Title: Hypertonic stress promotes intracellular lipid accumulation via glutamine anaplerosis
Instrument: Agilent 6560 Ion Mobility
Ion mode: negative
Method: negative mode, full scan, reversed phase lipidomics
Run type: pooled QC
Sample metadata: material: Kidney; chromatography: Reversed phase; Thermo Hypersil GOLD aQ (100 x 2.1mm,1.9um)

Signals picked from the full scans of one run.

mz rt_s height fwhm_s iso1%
839.0504 712 8.5e3 66 143
465.0168 713 1.2e4 65 -
583.0282 713 1.2e4 65 -
435.0134 713 1.1e4 64 -
371.0101 713 1.0e4 65 -
715.0392 713 1.0e4 66 -
479.0185 713 1.0e4 58 -
441.0115 713 1.0e4 64 -
721.0412 713 9.5e3 51 -
297.0018 713 9.5e3 7 -
757.0433 713 9.5e3 66 -
724.4953 713 9.5e3 5 -
489.0179 713 9.3e3 21 -
875.0532 713 8.4e3 59 -
804.5672 713 7.9e3 32 -
933.0574 713 7.7e3 67 -
243.1595 713 7.6e3 34 -
838.5617 714 2.2e4 16 55
839.5051 714 1.6e4 9 -
417.0118 714 1.1e4 65 -
559.0263 714 1.1e4 52 -
657.0347 714 1.1e4 65 -
661.0338 714 1.1e4 69 -
242.9884 714 1.0e4 25 -
713.0392 714 1.0e4 66 -
645.0313 714 1.0e4 66 -
541.0248 714 1.0e4 66 -
737.0419 714 9.9e3 67 -
755.0428 714 9.8e3 68 -
639.0337 714 9.8e3 64 -
543.0244 714 9.5e3 66 -
711.0379 714 9.4e3 66 -
845.0500 714 8.6e3 65 -
967.0578 714 7.9e3 62 -
329.1603 714 7.7e3 12 -
336.9995 715 9.8e3 8 -
749.0432 715 9.7e3 45 -
695.0350 715 9.4e3 70 -
649.0327 715 9.2e3 67 -
276.9966 715 8.6e3 12 -
837.0501 715 8.5e3 67 -
266.9993 715 8.0e3 11 -
951.0601 715 7.8e3 62 -
925.0574 715 7.8e3 59 -
481.4608 715 7.8e3 8 -
897.0549 715 7.6e3 64 -
1601.0849 716 9.0e3 4 -
831.0492 716 8.6e3 65 -
907.0554 716 8.3e3 58 -
1577.0804 717 1.2e4 7 77
644.4651 717 1.1e4 5 -
887.0530 717 8.4e3 59 -
264.9950 717 8.2e3 11 -
620.5708 717 8.2e3 11 -
879.0539 717 8.2e3 68 -
901.0554 717 7.8e3 43 -
872.5381 718 2.4e4 16 36
918.5457 718 2.3e4 9 60
563.5394 718 2.1e4 23 40
1634.1152 718 1.7e4 7 96
1603.0938 718 1.6e4 21 70
1658.1241 718 1.1e4 5 86
1553.0775 718 7.7e3 4 83
1579.0905 719 1.5e4 9 92
445.0153 720 1.1e4 65 -
778.5517 720 1.0e4 26 -
700.4925 721 1.5e4 21 -
665.0351 721 1.0e4 66 -
944.5614 721 9.6e3 7 -
539.0254 721 8.9e3 40 -
822.5307 721 8.1e3 5 -
473.3995 721 8.0e3 5 -
841.5208 722 2.2e4 19 -
830.4993 722 1.4e4 5 -
508.4760 722 1.4e4 10 -
670.4806 722 1.3e4 25 -
807.0470 722 9.2e3 67 -
853.0519 722 8.8e3 59 -
651.5885 723 1.0e4 27 -
791.0446 723 9.4e3 67 -
337.0043 723 8.5e3 4 -
917.0557 723 7.8e3 35 -
895.5675 724 2.2e4 11 -
638.5790 724 8.3e3 16 -
1537.0602 724 7.7e3 8 93
937.5421 725 9.4e3 6 -
871.0537 725 8.7e3 68 -
1572.1141 726 1.3e4 6 86
1548.0810 726 8.7e3 13 104
534.4885 727 1.9e4 7 47
1530.0776 727 1.9e4 9 88
1611.1036 727 1.7e4 7 88
1504.0688 727 1.5e4 10 91
1276.0449 727 8.8e3 4 104
1529.0804 727 8.4e3 19 -
1496.0835 728 2.2e4 8 86
1481.0874 728 2.1e4 7 -
1627.0982 728 8.8e3 16 85
1651.1009 728 8.4e3 4 -
1489.0698 729 1.7e4 9 72
1541.0967 729 1.4e4 8 -
1524.1032 729 8.5e3 8 -
751.5159 730 2.1e4 7 -
1488.0644 730 1.1e4 6 -
1503.0665 730 7.9e3 10 -
1495.0607 730 7.8e3 6 -
851.0506 730 7.6e3 13 -
902.5898 731 1.1e4 15 73
848.5753 731 1.1e4 6 -
745.0398 731 8.1e3 24 -
637.5748 732 1.6e4 39 -
593.4082 732 1.3e4 57 -
487.0171 732 9.6e3 16 -
669.0350 732 9.3e3 69 -
811.0488 732 9.1e3 68 -
559.0246 732 8.9e3 16 -
439.0148 732 8.7e3 14 -
329.0042 732 8.3e3 11 -
323.0090 732 8.0e3 10 -
877.0529 732 7.7e3 12 -
1601.0844 733 2.4e4 11 88
677.6069 733 1.7e4 27 50
565.5519 733 1.1e4 12 -
751.0429 733 9.4e3 60 -
729.0406 733 9.3e3 45 -
1634.0772 733 9.2e3 10 86
564.5429 733 8.0e3 5 -
795.5232 733 7.7e3 5 -
784.5166 734 2.2e4 19 -
429.0114 734 8.8e3 21 -
459.0176 734 8.8e3 11 -
805.0466 734 8.6e3 66 -
789.0446 734 8.4e3 12 -
192.9906 734 8.2e3 13 -
721.6336 734 8.2e3 14 -
385.0061 734 7.8e3 16 -
663.5916 734 7.6e3 34 -
593.5497 735 1.9e4 8 40
906.6138 735 1.5e4 7 -
775.0426 735 9.6e3 7 -
359.0048 735 8.1e3 13 -
607.0316 735 7.8e3 9 -
801.0437 735 7.6e3 5 -
1641.0927 736 2.0e4 6 96
1555.0948 736 8.9e3 14 90
1565.0641 737 1.8e4 5 97
1667.1079 737 1.6e4 7 106
635.5475 737 1.2e4 5 -
1582.1094 737 8.7e3 5 67
672.4953 737 8.4e3 16 -
1608.1176 738 2.4e4 6 97
1634.1323 738 1.8e4 5 106
920.5622 738 1.5e4 8 55
673.4839 738 1.3e4 10 -
1506.0848 738 1.0e4 14 -
1543.1057 738 9.4e3 15 -
1382.8133 738 9.1e3 6 83
705.5149 739 1.8e4 8 48
768.5251 739 1.2e4 19 -
691.5076 739 1.2e4 13 -
1520.0829 740 9.6e3 9 103
144.9918 740 7.9e3 10 -
662.4760 741 1.2e4 7 -
1445.0485 741 1.0e4 6 -
784.5889 741 8.3e3 4 -
792.5439 742 1.5e4 32 -
1547.0929 742 1.4e4 9 82
1611.1334 742 1.4e4 16 52
731.5294 742 1.2e4 9 -
806.4963 742 8.9e3 6 -
699.4983 742 8.4e3 14 -
1546.0878 742 8.3e3 8 -
700.5080 742 7.9e3 9 -
849.5641 743 1.4e4 40 -
185.0272 744 8.1e3 12 -
1391.0572 745 2.0e4 7 90
737.5360 745 1.2e4 16 -
1693.1230 746 7.7e3 13 106
1522.0766 747 2.3e4 21 90
1651.0790 747 1.5e4 6 92
1502.1414 747 1.2e4 9 108
1575.0614 747 8.7e3 5 104
722.6171 748 1.9e4 10 52
850.6175 748 1.8e4 10 47
1417.0734 748 1.7e4 8 90
1520.2719 748 1.0e4 6 93
1573.1449 748 9.7e3 5 84
832.5107 748 9.2e3 8 -
675.5346 749 1.8e4 8 46
1564.1170 749 1.8e4 15 80
1512.0528 749 1.4e4 4 100
832.5600 749 1.2e4 5 -
1601.0674 749 1.1e4 8 -
848.5423 749 9.4e3 17 -
659.5205 749 8.6e3 6 -
1583.0532 750 1.0e4 5 -
1567.0847 751 2.1e4 13 -
1609.0677 751 1.7e4 8 109
1462.0273 751 1.6e4 7 96
1475.0864 751 1.3e4 13 145
1520.0543 752 1.4e4 6 128
1512.0916 752 9.1e3 6 -
798.5588 753 2.1e4 12 -
721.5015 753 1.7e4 7 -
1577.0771 753 9.7e3 22 -
585.4837 753 8.7e3 5 -
1271.0154 754 1.5e4 5 72
1636.0875 754 1.1e4 17 -
840.5163 754 9.6e3 7 -
930.5411 754 8.5e3 9 -
797.5335 755 2.1e4 8 -
522.4888 755 1.7e4 8 43
1420.0378 755 1.6e4 17 87
815.5051 756 2.0e4 12 -
1603.0974 756 9.7e3 26 61
661.5567 757 1.8e4 17 47
1540.1070 758 1.7e4 13 -
904.5780 758 1.2e4 16 -
649.5596 758 1.0e4 9 -
1653.1252 758 8.2e3 8 105
399.0112 758 7.9e3 9 -
895.5692 758 7.8e3 4 -
816.5134 759 1.7e4 9 -
834.5430 759 1.5e4 10 -
1524.0851 759 1.4e4 28 -
1622.1387 759 1.2e4 17 -
681.0352 759 7.7e3 39 -
726.5089 760 1.5e4 8 -
1566.1158 760 1.5e4 24 74
281.0001 760 8.7e3 12 -
1465.0485 760 8.7e3 9 -
239.0591 761 1.3e4 7 -
313.0779 761 1.2e4 7 -
930.5748 761 9.0e3 7 -
718.5136 761 8.7e3 10 -
905.5806 761 8.4e3 12 -
557.0243 761 8.4e3 44 -
1549.0961 761 8.1e3 27 75
747.0408 761 8.0e3 12 -
505.0185 761 7.9e3 31 -
515.0190 761 7.6e3 42 -
165.0401 762 2.0e4 7 -
842.5283 762 1.2e4 8 -
455.0158 762 8.6e3 19 -
657.0314 762 8.4e3 17 -
783.0441 762 7.8e3 39 -
291.0048 762 7.7e3 20 -
619.0309 762 7.6e3 13 -
841.5209 763 1.2e4 11 -
389.0083 763 8.9e3 16 -
547.0238 763 8.8e3 18 -
519.0223 763 8.8e3 20 -
413.0105 763 8.7e3 22 -
545.0230 763 8.6e3 51 -
779.0448 763 8.2e3 13 -
659.0324 763 8.2e3 52 -
677.0331 763 7.8e3 24 -
511.0184 763 7.8e3 19 -
499.0144 763 7.7e3 12 -
437.0174 763 7.7e3 26 -
467.0152 763 7.6e3 6 -
481.0149 763 7.6e3 30 -
896.5633 764 2.4e4 14 -
782.4964 764 2.3e4 12 51
732.5135 764 1.9e4 7 47
1492.0653 764 1.1e4 8 -
607.5648 764 1.1e4 18 -
832.5109 764 1.0e4 12 -
307.0029 764 9.9e3 15 -
373.0089 764 9.8e3 19 -
497.0202 764 9.1e3 8 -
513.0202 764 8.6e3 17 -
445.0145 764 8.5e3 46 -
475.0170 764 8.4e3 18 -
597.0261 764 8.2e3 48 -
661.0333 764 8.1e3 55 -
647.0328 764 8.1e3 19 -
707.0385 764 8.1e3 21 -
769.0444 764 8.0e3 42 85
495.0191 764 7.9e3 49 -
727.0386 764 7.8e3 48 -
591.0292 764 7.7e3 21 -
1518.0783 765 2.0e4 8 91
758.5236 765 1.5e4 10 -
612.5202 765 1.3e4 17 59
594.5110 765 1.1e4 8 -
647.5968 765 1.1e4 20 -
1613.1374 765 9.8e3 11 -
735.6499 765 9.4e3 37 -
351.0048 765 8.4e3 24 -
527.0242 765 8.3e3 22 -
729.0421 765 8.2e3 48 -
453.0144 765 8.1e3 19 -
511.0262 765 8.0e3 8 -
559.0262 765 8.0e3 24 -
423.0102 765 8.0e3 46 -
369.0025 765 7.9e3 12 -
473.0143 765 7.7e3 41 -
363.0075 765 7.7e3 21 -
623.0319 765 7.6e3 42 -
535.0211 765 7.6e3 8 -
665.6063 766 2.2e4 25 48
770.5353 766 1.8e4 10 51
113.0604 766 1.8e4 22 -
841.5780 766 1.8e4 16 46
1544.0981 766 1.7e4 8 85
1570.1240 766 1.4e4 19 -
665.5521 766 1.3e4 6 59
1552.0895 766 9.6e3 16 84
589.5555 766 8.4e3 8 -
1629.1233 766 8.1e3 20 -
415.0145 766 8.0e3 31 -
1578.0945 766 7.9e3 22 -
474.2849 766 7.6e3 44 -
367.3579 768 1.6e4 6 -
817.5204 768 1.2e4 17 -
1488.0765 769 2.2e4 7 91
1540.1303 769 2.2e4 10 74
1454.0644 769 1.9e4 9 83
1511.0572 769 1.4e4 12 -
1589.1786 770 2.1e4 9 97
1527.1389 771 2.3e4 10 95
1484.0366 771 1.6e4 9 95
1427.0971 771 1.4e4 14 97
746.5726 771 9.3e3 6 -
1500.0892 772 2.1e4 14 -
1554.1884 772 1.3e4 6 -
1618.1915 772 9.3e3 13 81
1462.1522 773 2.4e4 7 87
795.5891 773 1.7e4 11 -
1539.1362 773 1.6e4 14 -
1433.0704 773 1.4e4 7 92
833.5751 773 1.1e4 9 -
1487.1306 773 1.1e4 7 -
1525.0892 773 1.0e4 28 -
834.5665 773 8.0e3 8 -
1495.1091 774 1.5e4 31 -
1464.0549 774 1.3e4 32 92
1438.0578 774 1.2e4 9 102
1459.0859 774 7.9e3 7 98
708.5443 775 2.3e4 7 -
1611.0849 775 2.1e4 13 104
1585.0717 775 1.6e4 11 100
1637.1017 775 1.1e4 27 97
1631.1799 776 1.3e4 6 -
1396.0155 776 9.9e3 5 79
1613.1039 777 1.8e4 19 -
929.5365 777 1.6e4 9 70
1569.1602 777 1.5e4 11 -
1422.0314 777 9.9e3 6 115
858.5415 777 9.0e3 9 -
1542.1241 778 2.1e4 9 -
1491.0917 778 1.7e4 18 -
663.6232 778 1.3e4 23 45
1568.1577 778 8.4e3 9 -
1563.1225 778 8.0e3 8 -
1558.1421 779 1.8e4 21 90
1584.1502 779 1.7e4 8 95
1629.1200 779 1.6e4 16 101
1496.1037 779 1.3e4 17 75
1587.0988 779 1.2e4 11 -
1451.0892 779 1.1e4 17 -
1512.0750 779 8.3e3 19 -
1398.0294 779 7.6e3 6 81
1570.1510 780 2.0e4 12 91
1632.1864 780 2.0e4 11 91
1596.1516 780 1.5e4 13 106
1580.1476 781 2.2e4 7 -
661.6126 781 2.0e4 20 50
1554.1270 781 1.9e4 10 -
1450.0613 781 1.4e4 9 -
1562.1142 781 8.0e3 9 -
1440.0749 782 2.0e4 14 88
1489.1444 782 1.2e4 9 -
1622.1637 782 1.2e4 15 103
819.5772 782 1.1e4 16 -
819.5376 782 1.0e4 5 -
1553.1035 782 7.7e3 7 -
1262.0407 783 1.0e4 4 91
144.9917 783 8.4e3 8 -
259.0010 783 7.7e3 14 -
1515.1611 784 1.7e4 14 85
1288.0540 784 1.2e4 5 97
1452.0936 784 1.2e4 16 84
594.5111 784 1.1e4 10 -
687.4973 784 1.1e4 6 -
194.9889 784 8.7e3 11 -
291.0058 784 8.4e3 24 -
1454.1099 785 2.2e4 11 84
1300.0733 785 1.1e4 5 85
226.9966 785 7.9e3 6 -
882.5975 786 2.3e4 9 50
1390.0614 786 1.2e4 9 93
808.5128 786 1.2e4 18 -
1579.1138 787 2.4e4 9 105
1671.1382 787 2.4e4 8 98
800.5627 787 2.1e4 5 -
1681.1559 787 2.0e4 9 97
1655.1336 787 1.9e4 22 102
1603.1141 787 1.6e4 9 110
